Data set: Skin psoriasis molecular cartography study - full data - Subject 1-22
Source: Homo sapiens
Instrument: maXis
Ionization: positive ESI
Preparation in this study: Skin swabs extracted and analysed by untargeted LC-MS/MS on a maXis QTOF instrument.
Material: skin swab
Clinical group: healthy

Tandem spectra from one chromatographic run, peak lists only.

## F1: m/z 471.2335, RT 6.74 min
175.0988:8 204.1840:9 253.2110:6 265.2563:8 346.0870:8 369.3028:8 434.3355:10 451.2777:6 455.3541:8 471.2343:100

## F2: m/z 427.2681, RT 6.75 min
89.0571:9 101.0694:9 151.0970:42 186.1388:8 318.1937:11 324.3255:29 347.3177:100 348.3192:17 363.2950:11 425.2167:18

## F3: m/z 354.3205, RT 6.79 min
115.0842:21 131.0901:32 139.0750:13 139.1119:14 201.1695:11 314.2993:15 331.2974:31 332.3055:27 349.3232:12 354.3171:100

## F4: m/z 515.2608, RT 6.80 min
107.0859:6 150.1365:8 175.1484:8 192.1140:7 193.1178:7 239.1496:13 421.2285:7 453.3288:7 467.2661:8 515.2599:100

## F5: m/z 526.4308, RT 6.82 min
133.0847:18 177.1147:18 239.1528:10 253.1615:6 327.2020:100 328.2040:14 451.3235:9 509.4076:16 510.4071:8 526.4372:61

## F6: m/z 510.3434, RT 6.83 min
85.0645:11 123.0426:11 133.0848:13 297.1641:7 311.2942:100 312.2958:29 327.1976:43 328.2181:8 439.2705:7 507.4053:11

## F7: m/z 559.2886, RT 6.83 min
133.0875:6 143.1058:6 191.1046:5 253.1419:6 283.1722:7 287.1999:5 310.1452:5 439.3466:6 480.3890:5 559.2934:100

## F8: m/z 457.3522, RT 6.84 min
103.0541:11 104.0472:12 241.0462:10 282.2366:9 370.1569:11 397.1889:10 399.1854:9 440.3797:10 441.3286:9 457.3464:100

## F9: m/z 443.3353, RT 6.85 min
203.1484:3 216.1221:5 277.2141:2 311.2908:5 345.2329:2 362.3375:4 383.2523:3 408.2874:3 441.2151:4 443.3321:100

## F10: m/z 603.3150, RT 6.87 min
117.0656:4 241.1050:3 243.1231:3 297.2467:3 422.3273:3 483.3558:4 483.3887:4 499.3391:3 523.4008:3 603.3160:100

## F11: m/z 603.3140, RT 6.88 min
111.0648:3 195.0624:3 212.9744:3 348.2841:3 483.3632:8 523.3615:3 523.4271:5 583.4429:3 599.7771:3 603.3167:100

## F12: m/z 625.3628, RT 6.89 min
140.9557:4 290.9256:11 333.9506:5 477.9872:6 540.0068:5 545.3995:90 546.4075:27 622.0263:100 623.0283:28 623.3995:5

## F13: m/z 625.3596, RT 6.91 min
183.9488:3 243.9293:4 418.3203:4 455.9814:4 540.0051:4 545.3984:100 546.4020:18 547.4050:3 622.0294:33 623.0318:24

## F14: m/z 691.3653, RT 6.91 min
117.0896:2 215.1427:1 265.1061:2 469.3418:2 527.3913:2 571.4144:7 572.4341:2 592.4323:2 689.4426:2 691.3697:100

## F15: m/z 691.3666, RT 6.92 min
221.1408:1 243.1285:1 283.1053:1 571.4150:6 572.4257:3 589.4236:2 592.4343:1 611.4082:2 611.4736:1 691.3671:100

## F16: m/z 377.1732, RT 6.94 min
101.0546:9 107.9642:8 133.0904:8 163.0351:8 251.1249:7 319.2194:7 323.1830:9 357.3062:8 375.1727:14 377.1713:100

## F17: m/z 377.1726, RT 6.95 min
133.0807:9 135.1171:11 177.1109:11 195.1221:24 216.1539:8 255.1339:21 299.2556:5 333.3058:15 353.7235:4 377.1695:100

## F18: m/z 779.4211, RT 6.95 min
283.1042:5 311.3003:4 329.1547:3 659.4660:18 660.4523:5 678.4824:5 679.4717:7 680.4796:3 693.9894:5 779.4202:100

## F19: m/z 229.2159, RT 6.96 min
89.0581:24 149.1127:16 150.1359:11 153.1219:30 187.1800:16 211.1160:8 229.2190:100

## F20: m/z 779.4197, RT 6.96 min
289.1622:3 295.9424:2 561.4180:3 659.4731:10 660.4774:4 678.4803:4 679.5104:2 680.4875:5 762.5413:2 779.4178:100

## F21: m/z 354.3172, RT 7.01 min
101.0418:9 103.0407:8 113.0801:16 131.0885:10 145.1083:10 313.2873:12 331.3007:100 332.3034:25 333.3060:9 354.3171:78

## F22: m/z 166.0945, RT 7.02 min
82.0269:8 107.0105:10 124.0913:8 166.0974:100

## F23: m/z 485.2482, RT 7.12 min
95.0859:7 169.0998:6 179.0669:6 195.1220:5 214.1119:7 279.2799:5 443.0850:8 464.3638:5 483.3538:12 485.2499:100

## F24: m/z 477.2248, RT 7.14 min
251.0475:17 279.0607:14 281.2565:8 283.1817:12 307.1059:8 363.1746:18 383.3211:13 419.2420:16 475.2963:13 477.2227:100

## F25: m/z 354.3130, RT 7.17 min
128.0901:11 143.1066:12 177.0096:10 245.2276:11 313.2899:36 331.3020:100 332.2980:27 333.3008:33 349.3169:14 354.3176:86

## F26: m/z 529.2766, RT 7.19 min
116.0775:7 190.1784:5 195.1430:7 196.1508:6 197.1536:6 349.2628:6 355.2131:7 406.2958:7 425.3134:5 529.2803:100

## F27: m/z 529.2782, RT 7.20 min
145.0448:15 201.1555:11 239.1582:15 300.1923:12 313.2148:11 449.3236:8 449.3770:22 450.3825:13 485.3954:10 529.2765:100

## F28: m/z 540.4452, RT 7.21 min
90.0611:9 133.0887:10 223.1794:12 247.1204:9 399.1956:9 497.2733:15 523.4208:54 524.4080:17 525.4362:17 540.4401:100

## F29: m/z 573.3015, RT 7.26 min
133.0827:15 142.1660:8 189.1099:7 211.2357:14 327.2746:7 353.2151:7 469.3369:6 493.4164:34 512.4066:7 573.3090:100

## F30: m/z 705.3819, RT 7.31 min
227.1326:2 239.0883:3 311.2908:4 579.9898:2 585.4294:12 586.4364:3 603.4450:2 625.4948:2 703.4353:2 705.3821:100

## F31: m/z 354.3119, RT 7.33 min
99.0590:22 145.1022:11 310.3073:14 313.1794:10 313.2928:26 314.3123:9 331.3000:100 332.3047:20 333.3050:16 350.3171:11

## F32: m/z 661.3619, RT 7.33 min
167.1046:3 169.1990:4 265.0993:3 327.2111:5 437.3808:4 541.4005:11 542.4028:4 581.4522:8 582.4501:4 661.3545:100

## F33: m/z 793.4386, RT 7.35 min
201.1626:2 673.4816:10 674.4862:3 692.5084:7 693.5065:4 695.4980:3 714.5411:3 791.4756:2 791.5232:2 793.4361:100

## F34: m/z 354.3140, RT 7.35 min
76.0266:15 107.0576:12 118.0711:13 234.9866:12 313.2887:13 313.3078:21 314.2886:13 331.3042:98 332.3074:32 354.3173:100

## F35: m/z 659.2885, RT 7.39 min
151.0862:7 209.1472:7 313.1895:7 328.1389:7 333.1764:8 363.1954:7 415.2872:7 451.3545:10 461.2544:7 659.2855:100

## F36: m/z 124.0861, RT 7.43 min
123.0904:15 124.0360:19 124.0861:100 124.1474:2

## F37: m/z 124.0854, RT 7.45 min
115.9639:3 124.0868:100

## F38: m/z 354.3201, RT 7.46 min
113.0788:5 131.0895:8 295.2785:10 313.2912:21 314.2935:7 331.2988:82 332.3029:35 349.3138:10 350.3128:11 354.3176:100

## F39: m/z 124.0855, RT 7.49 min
123.0900:10 124.0355:11 124.0862:100

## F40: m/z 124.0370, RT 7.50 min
82.0633:84 124.0355:100

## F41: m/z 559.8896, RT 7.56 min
89.0572:71 133.0850:95 177.1113:100 313.3045:43 357.3336:33 439.2532:37 551.3778:65 551.8771:42 557.9100:45 559.8946:83

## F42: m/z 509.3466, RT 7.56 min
89.0198:9 178.1116:8 243.0547:8 253.0966:7 487.3307:6 493.4095:42 494.4067:7 495.4091:8 506.3751:6 509.3429:100

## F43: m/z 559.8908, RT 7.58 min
117.0876:27 127.1520:19 133.0854:100 145.0797:20 177.1103:67 210.0337:21 265.1664:25 377.2024:20 484.3671:19 559.8873:43

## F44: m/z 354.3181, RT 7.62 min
95.0151:17 117.0682:15 125.1341:12 131.0893:12 313.2923:25 314.2974:12 331.3011:92 332.3040:52 349.3156:36 354.3172:100

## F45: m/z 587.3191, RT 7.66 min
113.0569:8 165.0882:7 197.0835:9 239.0861:7 263.1559:8 275.1907:9 427.3500:11 507.3767:14 585.4082:10 587.3193:100

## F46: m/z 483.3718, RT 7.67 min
171.1039:16 187.0926:11 227.1413:10 277.1785:14 325.1878:15 325.2852:10 337.2649:13 445.3531:11 481.3651:41 483.3722:100

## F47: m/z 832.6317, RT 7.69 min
90.0609:8 103.0734:8 177.1110:12 178.1162:8 285.2646:8 295.2118:7 363.2870:7 623.4238:8 760.5406:7 832.6370:100

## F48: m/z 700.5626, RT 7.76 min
133.0858:91 134.0877:55 183.0936:49 189.1088:47 281.1802:54 401.2271:71 468.3290:54 525.2883:54 617.4507:100 619.4525:59

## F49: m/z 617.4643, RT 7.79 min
103.0476:3 178.1151:3 211.1344:2 319.1913:3 423.3625:3 458.6533:3 478.0257:3 485.3294:3 564.4739:2 617.4593:100

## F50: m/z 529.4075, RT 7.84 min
187.1536:2 227.1120:2 389.2066:2 407.3382:2 450.3354:3 467.3433:5 468.3500:3 512.4036:2 526.3646:4 529.4016:100

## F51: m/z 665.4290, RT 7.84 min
197.0773:16 211.0958:18 257.1180:17 264.1656:20 409.1897:26 409.2560:16 421.3369:16 491.3320:16 643.5814:29 663.4295:100

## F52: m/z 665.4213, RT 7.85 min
126.0780:4 141.0866:4 209.0734:5 213.1134:4 215.1738:4 397.2358:4 409.1723:6 644.5801:4 663.4409:20 665.4264:100

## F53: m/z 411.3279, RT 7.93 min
111.0799:6 111.1126:5 159.1246:7 175.1464:7 193.1580:100 194.1617:5 251.1778:4 281.2835:6 393.2772:4 411.3292:23

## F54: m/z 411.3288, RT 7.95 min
97.0682:18 111.0801:43 139.1414:14 193.1562:100 194.1614:28 259.0386:14 275.1451:18 285.2806:15 391.1933:15 411.3268:24

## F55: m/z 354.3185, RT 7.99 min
95.0174:9 100.0620:5 131.0902:10 295.2831:6 313.2901:11 331.3003:85 332.3054:13 333.3077:7 349.3108:8 354.3166:100

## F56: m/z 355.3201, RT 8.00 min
79.0213:5 99.0621:16 113.0748:5 117.0744:5 131.0859:13 313.2910:26 331.3003:100 332.3066:24 349.3103:10 355.3216:25

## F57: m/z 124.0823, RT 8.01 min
83.0610:100

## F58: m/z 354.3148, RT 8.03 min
95.0191:15 113.0737:8 117.0744:9 244.2088:8 295.2787:10 313.2915:28 315.2924:10 331.3018:96 332.3053:20 354.3196:100

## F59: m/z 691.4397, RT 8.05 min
209.0781:10 397.2175:4 435.1945:5 483.3660:9 503.3262:3 505.3471:5 654.4611:4 689.4540:6 689.5202:5 691.4388:100

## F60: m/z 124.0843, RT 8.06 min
84.0427:100

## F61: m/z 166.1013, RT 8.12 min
124.0865:100 125.0665:26 151.0080:15

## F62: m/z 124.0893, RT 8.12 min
83.0620:3 107.0675:2 124.0860:100

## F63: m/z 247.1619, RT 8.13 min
111.0809:14 124.0862:100 125.0856:4 163.1549:13 179.1144:14 206.1350:13 230.0989:17 247.1653:31

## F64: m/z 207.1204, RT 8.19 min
84.0432:24 124.0859:27 135.0767:14 150.0655:43 164.1156:12 165.1131:100 166.0877:10 189.1622:23 191.0889:18 207.1225:90

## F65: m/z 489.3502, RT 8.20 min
115.0769:6 151.0735:8 171.0964:11 217.1858:5 233.1115:57 234.1169:13 235.1680:8 412.2295:6 438.2234:8 489.3552:100

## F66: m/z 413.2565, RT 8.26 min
144.0891:26 189.0134:62 220.0231:36 223.1029:37 225.1037:28 282.2827:27 289.2560:29 301.1327:100 367.0948:31 410.3426:26

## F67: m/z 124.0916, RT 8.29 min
107.0579:100 108.0636:61

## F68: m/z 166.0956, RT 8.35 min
124.0862:43 151.0119:3 166.0970:100

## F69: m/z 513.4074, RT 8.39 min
98.0687:6 143.0830:8 149.0939:8 167.1104:5 209.1091:6 211.1351:6 227.1243:12 238.1570:7 239.0179:5 513.4134:100

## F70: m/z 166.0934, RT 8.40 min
107.0607:4 107.0855:3 111.0792:1 124.0845:15 125.0770:4 166.0968:100

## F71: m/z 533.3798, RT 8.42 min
113.0549:5 167.1045:5 202.0906:3 234.1172:4 255.0872:6 269.1324:3 298.8840:3 317.1681:3 531.4391:5 533.3798:100

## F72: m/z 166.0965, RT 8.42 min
124.0843:47 166.0978:100

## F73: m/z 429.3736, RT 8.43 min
173.1323:9 177.1251:9 183.1277:12 324.3296:10 341.3417:12 375.3107:9 395.3006:8 411.3538:12 427.3685:13 429.3768:100

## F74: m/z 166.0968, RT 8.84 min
123.0932:6 124.0445:3 124.0874:38 151.0072:6 166.0956:100

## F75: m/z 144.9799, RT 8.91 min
103.9559:7 104.0426:36 121.9647:100 144.9801:74

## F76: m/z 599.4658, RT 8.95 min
101.0987:3 295.1924:4 307.1275:3 317.1737:6 318.1756:3 356.0688:3 411.3618:100 412.3661:35 413.3681:11 597.4945:4

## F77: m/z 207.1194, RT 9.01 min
124.0840:21 130.0223:18 148.0696:16 148.0868:31 165.1148:100 166.0972:34 167.0812:19 189.0423:15 189.0698:15

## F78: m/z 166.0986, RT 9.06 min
124.0861:10 125.0845:3 147.0780:3 148.0875:2 166.0966:100

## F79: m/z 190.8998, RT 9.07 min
173.0275:100

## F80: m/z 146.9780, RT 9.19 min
90.0862:5 104.0440:26 105.0429:19 121.9683:20 123.9637:82 146.9795:100

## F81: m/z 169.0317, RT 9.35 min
152.0061:47 169.0285:100

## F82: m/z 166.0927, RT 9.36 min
85.0375:13 124.0363:11 124.0852:100

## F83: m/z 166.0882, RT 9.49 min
124.0878:100 125.0904:26

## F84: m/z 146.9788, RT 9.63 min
104.0459:30 105.9498:21 122.9716:6 123.9638:67 129.0885:6 146.9804:100

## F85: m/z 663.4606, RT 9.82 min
327.0786:43 380.1265:19 383.1384:40 384.1471:18 439.2031:46 495.2648:65 496.2728:25 551.3250:42 607.3948:31 663.4548:100
